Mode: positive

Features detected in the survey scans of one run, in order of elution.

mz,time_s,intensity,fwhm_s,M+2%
408.174,231,7.2e1,2,-
635.067,231,5.7e1,3,-
1161.281,232,6.8e1,4,-
130.965,232,4.6e1,6,-
564.132,232,2.9e1,4,-
145.928,232,1.6e1,6,-
409.184,232,3.5e1,4,-
157.999,232,1.2e1,4,-
123.118,232,1.1e1,3,-
207.137,233,2.6e1,4,-
1199.228,233,1.9e1,5,-
587.132,234,6.4e1,3,-
669.077,235,1.6e1,4,-
757.181,235,1.1e1,3,-
662.076,236,1.7e1,6,-
663.073,236,1.6e1,4,-
179.066,238,1.1e1,4,-
112.017,238,1.6e1,6,-
128.949,239,4.3e1,4,-
117.934,239,1.1e1,5,-
727.207,239,6.9e1,3,-
102.089,240,1.0e1,3,-
337.058,240,4.3e1,4,-
112.958,240,1.2e1,6,-
110.018,241,1.5e1,3,-
111.984,241,1.4e1,6,-
145.936,242,1.6e1,3,-
191.144,242,1.2e1,2,-
668.094,243,1.2e1,3,-
115.966,243,1.2e1,8,-
619.072,244,6.5e1,3,-
665.066,244,5.5e1,4,-
1184.215,244,4.8e1,3,-
141.962,244,4.1e1,9,-
330.547,244,2.9e1,4,-
597.149,244,1.0e1,4,-
664.069,244,7.0e1,4,-
592.113,244,6.0e1,3,-
1747.356,244,4.1e1,3,-
1153.257,244,2.4e1,4,-
